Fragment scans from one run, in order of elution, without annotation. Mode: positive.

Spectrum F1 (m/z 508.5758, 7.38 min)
DOMINANT at m/z 508.5754.
TRACE at m/z 506.5582; 256.2478; 236.2211; 264.2496; 256.2803; 270.2987; 242.2646; 284.3128; 392.1410; 233.2340; 210.1262; 241.1920; 164.0560; 175.1261; 257.2805; 256.3196; 280.2478; 333.4081; 214.1920; 275.2415; 464.7184; 469.2377; 194.9043; 398.0881; 454.4647; 464.5042; 105.0350; 224.2112; 406.1567; 496.1791; 177.0706; 257.2499; 474.7269; 254.2264; 436.4324.

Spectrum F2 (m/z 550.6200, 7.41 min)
DOMINANT at m/z 550.6242; 264.2497.
MINOR at m/z 252.2457; 299.2946; 282.2638; 193.1013; 172.0898; 237.1303; 97.0742; 294.2431; 377.1848; 250.2320; 266.2620; 477.2985; 283.2542; 363.1666; 494.5327; 514.3829; 270.2540; 265.2601; 419.2938; 190.0468; 532.5480; 195.1068; 462.0862; 299.3462; 355.0451; 464.5123.
TRACE at m/z 501.4354; 143.1157; 270.3038; 251.0756; 133.0540; 300.3377; 431.4172; 508.5428.

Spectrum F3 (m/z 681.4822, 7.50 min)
DOMINANT at m/z 551.3232; 552.3304; 495.2608.
MAJOR at m/z 607.3865; 664.4506; 608.3922; 497.2605; 663.4583.
MINOR at m/z 184.0516; 496.2610; 439.1917; 439.2239; 325.9042; 342.1295; 442.8352; 554.4222; 149.1050; 104.0733; 183.1463; 331.1579; 612.4228; 337.2636; 606.2056; 495.3871; 553.3293; 340.3667; 297.2625; 384.3853; 678.4189; 534.7854; 504.1509; 426.3992; 665.4667; 392.6769; 567.3077; 398.3781.

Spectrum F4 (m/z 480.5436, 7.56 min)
DOMINANT at m/z 480.5432.
TRACE at m/z 196.1025; 242.2647; 150.9510; 299.1024; 271.1081; 270.3328; 263.2184; 339.2744; 254.2328; 185.1319; 407.1671; 337.0846; 450.1693; 348.3683; 463.3697; 411.1763; 478.5344; 245.3036; 169.1992; 226.0966; 285.2758; 448.4080.

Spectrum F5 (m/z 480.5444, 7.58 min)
DOMINANT at m/z 480.5417.
MINOR at m/z 270.2998.
TRACE at m/z 219.7560; 178.8024; 462.4624; 214.0697; 210.1261; 142.8994; 474.0338; 101.0244; 283.2677; 420.2062; 172.9960; 478.5378; 325.1111; 300.7961; 196.1469; 256.2813; 302.2805; 134.9714; 393.2635; 436.2286; 319.2234; 341.2801; 242.2675; 333.1792; 464.4738.

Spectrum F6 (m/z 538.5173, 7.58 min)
DOMINANT at m/z 264.2524.
MAJOR at m/z 262.2367; 282.2641.
MINOR at m/z 265.2474; 252.2511; 283.2664; 536.5710; 236.2158; 242.1190; 167.1209; 536.6053; 284.2805; 283.0368; 311.2710; 299.0492; 144.0783.
TRACE at m/z 214.0348; 263.2445; 169.0181; 151.1169; 163.0565; 250.2587; 281.2600; 523.5262; 285.2755; 254.2615; 300.2929; 521.5721; 266.2694; 268.2445; 536.4224; 267.2589; 267.8474; 282.3249; 302.2853; 380.3325.

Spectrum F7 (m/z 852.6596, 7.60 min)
DOMINANT at m/z 184.0505.
MINOR at m/z 783.5690; 794.6021; 723.5039; 575.4970; 782.5646.
TRACE at m/z 146.9527; 850.5656; 185.0523; 185.0912; 599.5045; 790.5618; 795.6024; 120.0943; 509.2785; 578.5172; 124.9695; 849.6379; 121.0670; 162.0932; 725.5682; 789.5606; 788.4828; 227.1739; 783.6644; 129.0388; 724.4750; 750.8484; 480.8798; 734.5084; 785.5803; 264.7234; 643.6104; 175.1234; 439.2900; 609.5327.

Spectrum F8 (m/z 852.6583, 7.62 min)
DOMINANT at m/z 184.0499.
MINOR at m/z 794.5978; 782.5710; 795.6234; 146.9580; 599.4925; 723.4921; 185.0539; 790.5704; 783.5731.
TRACE at m/z 600.4975; 791.5828; 796.6073; 725.5033; 848.6443; 850.6793; 784.5735; 366.1402; 181.0642; 181.1311; 785.5868; 293.9128; 278.2911; 796.5107; 675.5121; 769.4728; 575.4236; 789.5751; 474.1687; 575.4932; 797.4993; 163.9848; 411.2570; 528.3412; 723.5419; 166.8925.

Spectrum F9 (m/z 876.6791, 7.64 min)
DOMINANT at m/z 184.0501.
MINOR at m/z 810.5876; 146.9530; 283.9862; 601.5082; 809.5908; 811.5980; 749.5475; 876.6867; 625.4990; 757.5146; 185.0556; 747.4938.
TRACE at m/z 628.5201; 94.0900; 874.6563; 216.9037; 99.0475; 213.1400; 750.4894; 612.5650; 55.0632; 270.9509; 492.3120; 796.5109; 613.3672; 751.5226; 560.5048; 815.6378; 217.1028; 227.1801; 602.5328; 808.5742; 764.5395; 245.2008; 836.6008.

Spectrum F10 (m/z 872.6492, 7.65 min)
DOMINANT at m/z 184.0504.
MINOR at m/z 337.0898; 766.5746; 729.5166; 811.6208; 769.5882; 791.5870; 101.9601; 675.8734; 811.5099; 323.1142; 104.0712.
TRACE at m/z 279.2935; 363.1865; 808.5724; 356.2001; 872.6368; 270.1105; 612.5327; 140.0002; 427.2655; 810.4626; 140.0897; 666.4386; 745.5961; 816.3589; 469.3928; 772.6077; 698.4889; 95.0473; 191.9071; 378.4101; 251.1672; 472.2958; 518.3858; 789.0386.

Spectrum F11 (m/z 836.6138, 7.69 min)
DOMINANT at m/z 184.0498.
MINOR at m/z 836.6074; 834.5776; 777.5284; 649.5090.
TRACE at m/z 651.5281; 833.5720; 146.9547; 766.5695; 185.0514; 86.0565; 707.4902; 651.5378; 654.5382; 361.2648; 162.9318; 627.5375; 653.5358; 476.2964; 655.5411; 774.5626; 782.5695; 87.0080; 747.4736; 603.2318; 650.5185; 474.3796; 561.3229; 697.5212; 832.5847; 599.5122; 653.5901; 228.0405; 337.2594; 780.5224; 787.8315.

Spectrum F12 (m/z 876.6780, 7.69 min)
DOMINANT at m/z 184.0503.
MINOR at m/z 601.5159; 810.5966; 86.0563; 426.1765; 120.0768; 751.5152; 808.5682.
TRACE at m/z 816.5874; 146.9550; 809.5884; 258.3188; 602.5120; 757.7758; 337.0948; 806.5742; 207.0792; 822.1155; 530.1281; 599.4969; 397.2311; 828.5345; 726.5662; 148.9420; 494.2096; 678.1946; 760.6014; 807.5769; 185.0509; 281.9906; 565.7021; 697.4740; 104.0741; 338.1139; 728.5674; 750.5130.

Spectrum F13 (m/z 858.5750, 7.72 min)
DOMINANT at m/z 184.0506.
MAJOR at m/z 601.5184.
MINOR at m/z 185.0491; 599.5002; 790.5734; 792.5870; 733.5131; 104.0691; 123.0872; 789.5182; 793.5929; 85.0710; 203.1585; 778.5195; 387.2783; 856.5329; 285.9789; 483.4551; 525.1877; 756.5403; 799.5196; 731.6245; 742.5588; 92.0353; 267.9581; 714.5432; 232.8757; 467.2456; 627.5282; 672.5074; 186.0607; 478.3107; 796.5457; 797.5035; 113.1038; 253.2033.

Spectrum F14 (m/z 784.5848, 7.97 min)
DOMINANT at m/z 184.0498.
MINOR at m/z 86.0578; 185.0548; 337.0933.
TRACE at m/z 84.0069; 162.9143; 784.5800; 350.1584; 104.0729; 129.0716; 599.7169; 742.3146; 313.2556; 247.2250; 659.6808; 149.9678; 538.9112; 254.0866; 303.2039; 723.4991; 105.1266; 279.2499; 641.5840; 324.1151; 472.1958; 782.5818; 248.1167; 397.1996; 156.0697; 185.1018; 534.8439; 175.1259; 184.0928; 464.3450; 584.7299; 248.8846.

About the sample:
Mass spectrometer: maXis
Run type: blank
Method: C18 reversed-phase, positive ESI, maXis qTOF
Title: Cross Sectional CF Sputum Samples
